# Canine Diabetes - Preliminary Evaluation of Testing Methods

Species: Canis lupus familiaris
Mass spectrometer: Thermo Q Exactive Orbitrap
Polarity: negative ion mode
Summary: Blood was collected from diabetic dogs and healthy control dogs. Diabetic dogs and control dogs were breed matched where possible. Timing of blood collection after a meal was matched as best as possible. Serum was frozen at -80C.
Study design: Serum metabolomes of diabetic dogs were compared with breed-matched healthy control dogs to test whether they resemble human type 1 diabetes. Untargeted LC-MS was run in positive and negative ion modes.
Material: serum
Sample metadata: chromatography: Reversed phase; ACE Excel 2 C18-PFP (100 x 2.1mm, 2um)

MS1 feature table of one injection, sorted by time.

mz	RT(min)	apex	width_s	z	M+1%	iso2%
264.9655	1.21	3.2e5	2	-	-	-
306.9980	1.21	2.7e5	5	-	-	-
178.9939	1.21	2.5e5	5	-	-	-
258.0957	1.21	1.4e5	2	-	-	-
208.9830	1.21	1.2e5	3	-	-	-
245.0275	1.21	1.1e5	2	-	-	-
323.0071	1.21	9.7e4	3	-	-	-
126.9979	1.21	9.4e4	2	-	-	-
231.9672	1.21	8.5e4	2	-	-	-
117.0193	1.21	5.6e5	4	-	-	-
244.9911	1.21	3.3e5	3	-	-	-
188.9490	1.21	2.9e5	6	-	-	-
269.0878	1.21	2.4e5	4	-	-	-
115.0036	1.21	1.7e5	2	-	-	-
350.9520	1.21	1.0e5	1	-	-	-
71.0131	1.22	4.3e5	2	-	-	-
221.0777	1.22	3.2e5	2	-	-	-
125.0011	1.22	2.9e5	4	-	-	-
88.0402	1.22	2.6e5	2	-	-	-
148.0073	1.22	1.7e5	1	-	-	-
193.0351	1.22	1.6e5	2	-	-	-
98.0244	1.22	1.5e5	23	-	-	-
210.0881	1.22	3.1e5	1	-	-	-
221.0121	1.22	2.4e5	3	-	-	-
116.0717	1.22	2.2e5	2	-	-	-
115.0205	1.22	2.0e5	5	-	-	-
368.1196	1.22	1.7e5	1	-	-	-
128.0353	1.22	1.7e5	4	-	-	-
144.0302	1.22	1.6e5	2	-	-	-
188.0927	1.22	1.4e5	1	-	-	-
188.0562	1.22	1.3e5	1	-	-	-
231.0314	1.22	1.1e5	3	-	-	-
243.0602	1.22	1.0e5	1	-	-	-
303.1305	1.22	9.0e4	1	-	-	-
90.9920	1.22	5.8e5	318	-	-	-
217.0827	1.22	5.7e5	1	1	12	-
278.1242	1.22	4.7e5	2	1	8	-
100.9877	1.22	2.1e5	8	-	-	-
163.0611	1.22	1.3e5	2	-	-	-
306.9615	1.23	2.2e5	6	-	-	-
84.0086	1.23	1.4e5	13	-	-	-
234.1346	1.23	1.2e5	1	-	-	-
375.0222	1.23	1.1e5	2	-	-	-
202.0050	1.23	8.9e4	2	-	-	-
130.0145	1.23	1.8e5	10	-	-	-
92.0066	1.23	1.7e5	35	-	-	-
240.1465	1.23	7.6e4	2	-	-	-
173.0090	1.23	3.9e5	2	-	-	-
145.0142	1.23	2.4e5	4	-	-	-
324.0933	1.23	2.1e5	2	-	-	-
147.0298	1.23	1.3e5	7	-	-	-
124.0402	1.23	7.5e4	2	-	-	-
202.9778	1.24	9.1e4	5	-	-	-
91.0282	1.24	4.5e5	1	-	-	-
176.0563	1.24	8.8e4	3	-	-	-
169.0617	1.24	3.0e5	2	1	9	-
178.8840	1.24	1.1e5	31	-	-	-
132.0302	1.24	1.0e5	13	-	-	-
208.9537	1.24	9.6e4	3	-	-	-
290.0678	1.25	7.5e4	1	-	-	-
218.9820	1.25	5.1e5	8	1	8	-
92.9277	1.25	1.1e5	31	-	-	-
165.0225	1.25	5.1e5	3	1	5	4
247.0567	1.26	2.5e5	3	1	12	-
112.0039	1.26	7.6e4	20	-	-	-
277.0674	1.27	2.7e5	3	1	11	-
299.0495	1.27	9.5e4	2	-	-	-
133.0506	1.27	1.8e5	3	-	-	-
195.8108	1.28	1.7e5	7	-	-	-
100.9878	1.28	1.2e5	1	-	-	-
277.1037	1.28	1.1e5	3	-	-	-
307.1144	1.29	9.7e4	3	-	-	-
192.0335	1.30	3.6e5	3	-	-	-
88.8994	1.30	1.0e5	1	-	-	-
157.0365	1.30	8.1e4	3	-	-	-
89.0099	1.30	2.1e5	18	-	-	-
100.9878	1.30	1.1e5	1	-	-	-
146.0458	1.31	4.0e5	3	-	-	-
197.8078	1.31	1.9e5	7	-	-	-
221.0301	1.31	3.0e5	3	1	9	-
117.0192	1.31	2.5e5	4	1	4	4
246.0415	1.31	9.6e4	3	-	-	-
311.0254	1.31	9.4e4	3	-	-	-
351.0566	1.32	9.6e4	4	-	-	-
199.8049	1.32	9.1e4	7	-	-	-
145.0254	1.33	2.3e5	4	-	-	-
180.0336	1.33	1.2e5	4	-	-	-
257.8190	1.33	9.7e4	6	-	-	-
164.9272	1.34	2.0e5	30	-	-	-
103.0146	1.34	1.4e5	75	-	-	-
169.0176	1.34	1.1e5	6	-	-	-
255.8220	1.34	9.3e4	7	-	-	-
245.0776	1.34	4.1e5	3	1	9	-
89.0749	1.34	1.2e5	2	-	-	-
88.8991	1.34	1.1e5	2	-	-	-
291.0833	1.35	5.6e5	3	1	13	-
335.0732	1.35	2.0e5	3	-	-	-
89.0768	1.35	9.3e4	1	-	-	-
144.0302	1.36	5.7e5	4	-	-	-
111.0199	1.36	3.1e5	3	1	3	2
283.0513	1.36	1.0e5	4	-	-	-
88.9666	1.36	1.5e5	1	-	-	-
133.0506	1.37	4.9e5	5	1	7	-
281.0543	1.37	2.7e5	4	-	-	-
90.0272	1.37	1.4e5	7	-	-	-
89.0752	1.38	1.1e5	2	-	-	-
278.0013	1.39	1.7e5	3	1	10	-
175.0722	1.39	1.0e5	3	-	-	-
216.0310	1.39	3.4e5	3	1	8	5
164.0387	1.40	1.8e5	8	-	-	-
131.0461	1.41	7.7e4	3	-	-	-
355.0393	1.41	1.2e5	3	1	16	-
311.0497	1.41	2.2e5	3	1	11	-
153.0304	1.41	1.6e5	3	-	-	-
174.0406	1.42	6.0e5	4	1	8	-
341.0285	1.42	1.8e5	3	1	10	-
88.9651	1.43	2.0e5	6	-	-	-
129.0306	1.43	1.3e5	4	-	-	-
223.0757	1.43	7.8e4	3	-	-	-
126.9359	1.43	8.2e4	9	-	-	-
204.0875	1.44	1.4e5	4	1	8	-
132.0666	1.45	7.7e4	4	-	-	-
257.8191	1.46	1.5e5	5	-	-	-
255.8220	1.46	1.4e5	5	-	-	-
197.8079	1.47	2.2e5	5	-	-	-
195.8109	1.47	1.7e5	4	-	-	-
89.0751	1.47	1.3e5	3	-	-	-
199.8049	1.47	9.3e4	5	-	-	-
166.9243	1.47	7.6e4	29	-	-	-
88.8992	1.47	1.0e5	4	-	-	-
88.9013	1.48	8.8e4	2	-	-	-
198.9363	1.49	1.6e5	55	-	-	-
185.0566	1.49	1.1e5	4	-	-	-
147.0298	1.51	6.1e5	4	1	6	-
135.0122	1.52	1.4e5	3	-	-	-
242.9433	1.53	1.5e5	30	-	-	-
346.0557	1.55	2.9e5	4	-	-	-
346.0882	1.55	1.5e5	3	1	15	-
134.8654	1.55	9.3e4	27	-	-	-
370.0554	1.55	3.3e5	4	1	14	-
390.0789	1.55	9.0e4	3	-	-	-
408.0893	1.55	7.9e4	3	1	19	-
301.0677	1.55	1.3e5	3	1	16	-
386.0817	1.55	1.2e5	3	1	18	17
430.0712	1.55	7.8e4	3	-	-	-
308.0654	1.56	5.4e5	3	1	13	35
160.0615	1.56	1.2e5	5	-	-	-
391.0627	1.56	1.6e5	3	1	18	-
300.0833	1.56	7.8e4	3	-	-	-
202.0722	1.57	7.5e4	3	-	-	-
123.0564	1.57	2.8e5	3	1	7	-
167.0461	1.57	1.9e5	3	-	-	-
100.9878	1.57	1.8e5	16	-	-	-
133.0506	1.58	5.7e5	4	1	5	-
242.0781	1.58	2.7e5	3	1	11	-
288.0836	1.58	2.6e5	3	1	14	-
139.0513	1.58	1.7e5	3	1	5	-
88.8995	1.58	7.8e4	1	-	-	-
100.9878	1.59	1.4e5	2	-	-	-
144.0778	1.60	1.4e5	3	-	-	-
174.9901	1.60	9.8e4	3	-	-	-
197.0067	1.61	1.1e5	4	-	-	-
88.8990	1.61	9.6e4	1	-	-	-
93.0076	1.61	7.7e4	65	-	-	-
219.9920	1.61	1.7e5	3	1	10	-
158.0457	1.61	1.2e5	4	1	14	-
89.0751	1.61	9.4e4	2	-	-	-
197.8079	1.62	2.4e5	10	-	-	-
257.8190	1.62	1.4e5	10	-	-	-
255.8220	1.62	1.4e5	10	-	-	-
199.8049	1.62	1.3e5	10	-	-	-
195.8109	1.62	2.0e5	10	-	-	-
240.9278	1.63	1.0e5	30	-	-	-
100.9878	1.64	1.4e5	2	-	-	-
267.1097	1.65	8.2e4	3	-	-	-
100.9878	1.66	1.3e5	2	-	-	-
89.0095	1.67	2.3e5	3	-	-	-
115.0036	1.67	1.0e5	12	-	-	-
154.9187	1.69	9.5e4	19	-	-	-
89.0749	1.70	1.5e5	2	-	-	-
226.9179	1.70	2.1e5	26	-	-	-
88.9651	1.70	2.2e5	6	-	-	-
88.8993	1.70	1.3e5	2	-	-	-
164.9474	1.72	4.1e5	26	-	-	-
314.8973	1.72	2.4e5	22	-	-	-
180.9124	1.72	9.4e4	15	-	-	-
270.9075	1.72	1.4e5	24	-	-	-
186.9553	1.72	1.0e5	23	-	-	-
89.0099	1.73	2.2e5	6	-	-	-
196.8848	1.73	9.7e4	22	-	-	-
98.9642	1.73	7.4e4	16	-	-	-
320.9145	1.74	1.1e5	22	-	-	-
186.9295	1.74	9.8e4	13	-	-	-
98.9556	1.74	3.5e5	23	-	-	-
89.0752	1.74	1.4e5	3	-	-	-
118.9420	1.75	3.3e5	27	-	-	-
88.9013	1.75	8.5e4	5	-	-	-
216.9093	1.76	3.2e5	16	-	-	-
88.8991	1.76	1.3e5	1	-	-	-
288.8767	1.76	1.2e5	4	-	-	-
253.0927	1.77	2.3e5	3	-	-	-
214.9503	1.77	1.2e5	20	-	-	-
256.0938	1.77	1.7e5	4	1	15	-
345.9725	1.77	9.9e4	4	-	-	-
194.9274	1.78	5.1e5	15	-	-	-
290.8740	1.78	1.2e5	4	-	-	-
185.9938	1.78	1.8e5	4	-	-	-
206.0491	1.78	2.4e5	4	-	-	-
257.9932	1.78	2.2e5	5	-	-	-
92.0066	1.78	1.6e5	41	-	-	-
301.9828	1.78	1.1e5	5	-	-	-
150.0170	1.78	1.1e5	4	-	-	-
240.0125	1.79	4.4e5	4	1	8	3
247.9842	1.79	3.1e5	4	-	-	-
257.0777	1.79	2.9e5	3	1	12	-
100.9878	1.79	1.6e5	10	-	-	-
126.0198	1.79	1.4e5	4	-	-	-
164.0120	1.79	1.2e5	4	-	-	-
172.0251	1.79	1.0e5	3	-	-	-
296.0634	1.79	9.6e4	3	-	-	-
278.9981	1.79	4.6e5	3	1	9	-
166.0133	1.79	4.6e5	3	-	-	-
286.9700	1.79	2.6e5	3	1	5	-
147.0298	1.79	1.4e5	4	-	-	-
177.0403	1.79	1.2e5	10	-	-	-
279.0596	1.79	2.2e5	3	-	-	-
168.0178	1.79	1.8e5	3	-	-	-
318.0453	1.79	1.5e5	3	1	9	-
285.0112	1.80	1.9e5	3	1	14	-
235.0084	1.80	1.8e5	4	-	-	-
165.0054	1.80	1.2e5	4	-	-	-
384.9585	1.80	9.6e4	3	-	-	-
296.9786	1.80	8.5e4	4	-	-	-
303.0216	1.80	7.5e4	3	-	-	-
331.1257	1.81	2.8e5	3	1	16	-
166.0276	1.81	1.1e5	3	-	-	-
259.0933	1.81	1.1e5	3	-	-	-
300.0505	1.81	4.8e5	3	1	10	7
248.0886	1.81	2.3e5	3	-	-	-
176.0563	1.81	2.8e5	3	1	5	-
198.0383	1.81	2.3e5	5	1	5	-
228.0182	1.81	9.8e4	3	-	-	-
238.0599	1.82	3.1e5	3	1	9	33
260.0088	1.82	8.2e4	5	-	-	-
298.9167	1.83	3.5e5	36	1	17	-
220.0462	1.83	8.4e4	3	-	-	-
242.0280	1.83	8.3e4	4	-	-	-
197.8079	1.84	1.7e5	8	-	-	-
203.9970	1.84	1.5e5	4	-	-	-
71.0132	1.84	7.6e4	4	-	-	-
195.8109	1.84	1.3e5	8	-	-	-
114.0560	1.84	1.2e5	4	-	-	-
199.8050	1.84	7.6e4	8	-	-	-
159.0298	1.84	7.4e4	8	-	-	-
222.9355	1.85	1.7e5	34	-	-	-
198.0771	1.85	9.4e4	4	-	-	-
302.9969	1.87	1.8e5	4	-	-	-
288.9871	1.88	9.2e4	4	-	-	-
197.0397	1.88	3.3e5	4	-	-	-
310.9686	1.88	7.9e4	4	-	-	-
111.0087	1.88	1.6e5	5	-	-	-
100.9879	1.89	1.4e5	9	-	-	-
89.0748	1.90	1.3e5	3	-	-	-
89.0108	1.91	1.7e5	3	-	-	-
88.9011	1.91	7.6e4	4	-	-	-
146.9386	1.92	1.9e5	23	-	-	-
151.0070	1.93	4.2e5	3	-	-	-
137.0356	1.95	2.7e5	3	1	10	-
183.0410	1.95	1.6e5	3	1	5	-
139.0512	1.95	1.3e5	3	-	-	-
116.0352	1.95	1.0e5	4	-	-	-
173.0455	1.96	1.0e5	5	-	-	-
265.0440	1.97	8.1e4	4	-	-	-
181.0367	1.98	3.5e5	3	-	-	-
221.0543	1.98	2.4e5	3	-	-	-
147.0299	1.98	1.5e5	3	-	-	-
203.0186	1.98	1.1e5	3	-	-	-
278.9394	1.98	7.8e4	3	-	-	-
136.0283	1.98	7.5e4	3	-	-	-
271.0318	1.98	7.4e4	3	-	-	-
137.0468	1.98	1.2e5	3	-	-	-
171.0080	1.98	8.2e4	3	-	-	-
283.0247	1.98	7.3e4	3	-	-	-
89.0748	2.02	8.3e4	3	-	-	-
115.0036	2.03	1.7e5	5	-	-	-
89.0766	2.03	7.4e4	1	-	-	-
100.9879	2.04	1.4e5	5	-	-	-
250.9842	2.05	1.7e5	14	-	-	-
129.0194	2.05	1.4e5	4	-	-	-
141.0028	2.05	3.0e5	14	1	3	-
195.8109	2.06	1.2e5	6	-	-	-
255.8220	2.06	1.2e5	16	-	-	-
257.8190	2.06	9.9e4	17	-	-	-
199.8049	2.06	7.5e4	4	-	-	-
88.8989	2.08	1.4e5	2	-	-	-
89.0751	2.08	1.6e5	2	-	-	-
147.0298	2.09	1.7e5	4	-	-	-
215.0174	2.09	1.0e5	4	-	-	-
276.9876	2.10	7.5e4	3	-	-	-
171.0274	2.10	5.4e5	3	1	7	-
232.9977	2.10	2.1e5	4	1	5	-
354.0599	2.11	1.6e5	3	-	-	-
206.9943	2.12	1.2e5	14	-	-	-
140.0105	2.12	3.0e5	13	-	-	-
392.0944	2.12	2.8e5	3	1	23	8
396.1078	2.12	2.4e5	3	1	21	4
374.0836	2.12	1.2e5	3	1	13	-
375.0675	2.12	1.8e5	3	1	18	-
285.0727	2.12	1.7e5	3	1	14	-
330.0940	2.12	1.6e5	3	-	-	-
370.0864	2.12	1.3e5	3	1	14	-
414.0764	2.12	8.0e4	3	-	-	-
292.0704	2.13	5.1e5	3	1	11	33
100.9878	2.13	1.8e5	12	-	-	-
89.0108	2.13	1.8e5	4	-	-	-
242.9433	2.13	1.6e5	26	-	-	-
205.0352	2.14	1.9e5	4	1	6	-
241.0119	2.14	9.9e4	4	1	10	-
272.0887	2.17	3.4e5	3	1	11	-
226.0833	2.17	9.8e4	3	1	11	-
262.0599	2.17	9.1e4	3	-	-	-
188.0563	2.18	2.6e5	4	1	5	-
133.0506	2.19	1.9e5	4	-	-	-
260.0449	2.19	1.9e5	4	-	-	-
147.0663	2.19	9.8e4	4	-	-	-
145.0367	2.19	2.3e5	3	-	-	-
72.9925	2.20	3.7e5	134	-	-	-
174.0771	2.20	1.2e5	4	1	8	-
181.0132	2.20	9.6e4	3	-	-	-
222.0439	2.20	8.9e4	4	-	-	-
276.0173	2.20	1.8e5	4	-	-	-
88.0400	2.20	1.2e5	4	-	-	-
198.0383	2.21	1.4e5	4	-	-	-
188.1040	2.21	8.5e4	4	-	-	-
193.0174	2.21	1.2e5	5	-	-	-
142.0509	2.22	2.6e5	4	1	9	-
152.0466	2.22	8.0e4	3	-	-	-
129.0558	2.22	9.1e4	5	-	-	-
89.0096	2.23	2.2e5	29	-	-	-
206.0490	2.23	8.5e4	4	-	-	-
160.8420	2.24	6.0e5	19	1	3	97
164.8360	2.24	1.7e5	13	-	-	-
219.0773	2.25	1.3e5	4	1	16	-
103.0145	2.25	7.9e4	1	-	-	-
118.0226	2.26	5.5e5	3	-	-	-
99.0084	2.26	1.4e5	2	-	-	-
228.9963	2.27	3.8e5	3	1	7	-
185.0066	2.27	3.0e5	4	1	7	-
206.9883	2.27	9.4e4	3	-	-	-
121.0328	2.27	6.0e5	3	-	-	-
188.0021	2.27	1.1e5	3	-	-	-
73.0289	2.28	4.0e5	5	-	-	-
174.9775	2.28	1.2e5	3	-	-	-
139.0013	2.28	1.2e5	3	-	-	-
257.0276	2.28	1.1e5	2	-	-	-
197.8079	2.28	1.0e5	4	-	-	-
88.9015	2.28	7.6e4	2	-	-	-
243.0483	2.28	1.4e5	3	-	-	-
119.0234	2.28	1.1e5	3	-	-	-
88.8991	2.29	1.3e5	2	-	-	-
332.0733	2.29	3.2e5	3	1	13	-
288.0836	2.29	2.9e5	4	1	11	-
242.0781	2.30	3.4e5	3	-	-	-
346.1253	2.30	8.3e4	3	1	12	-
210.9724	2.30	8.2e4	5	-	-	-
89.0750	2.30	1.5e5	3	-	-	-
278.0547	2.30	8.0e4	3	-	-	-
215.0732	2.31	2.7e5	3	1	11	-
88.9654	2.31	2.3e5	38	-	-	-
298.9166	2.31	2.7e5	12	-	-	-
143.0323	2.31	1.4e5	4	-	-	-
88.9009	2.31	1.1e5	1	-	-	-
89.0767	2.31	1.0e5	2	-	-	-
193.0097	2.31	8.7e4	4	-	-	-
229.0691	2.31	5.3e5	3	1	8	-
276.9875	2.31	2.3e5	4	1	5	-
202.9641	2.31	1.4e5	4	-	-	-
300.9853	2.31	8.6e4	5	-	-	-
246.9548	2.31	7.5e4	3	-	-	-
215.0173	2.32	5.8e5	4	1	6	-
160.9985	2.32	2.8e5	4	1	4	31
101.0242	2.32	2.5e5	6	-	-	-
100.9878	2.32	1.5e5	3	-	-	-
239.0147	2.32	8.8e4	4	-	-	-
232.9977	2.32	5.3e5	5	1	8	-
291.0398	2.32	2.0e5	3	-	-	-
320.9772	2.32	9.7e4	4	-	-	-
93.0075	2.34	7.4e4	3	-	-	-
232.9027	2.35	2.8e5	299	-	-	-
88.9011	2.35	8.9e4	2	-	-	-
100.9878	2.35	1.5e5	6	-	-	-
88.8994	2.37	1.2e5	2	-	-	-
145.0618	2.37	1.5e5	4	-	-	-
196.9205	2.40	8.7e4	8	-	-	-
190.9284	2.41	2.8e5	9	-	-	-
241.0213	2.43	3.6e5	5	1	11	-
263.0030	2.43	1.2e5	4	-	-	-
92.0066	2.43	1.6e5	36	-	-	-
219.0134	2.43	1.5e5	3	-	-	-
260.0449	2.47	2.4e5	6	-	-	-
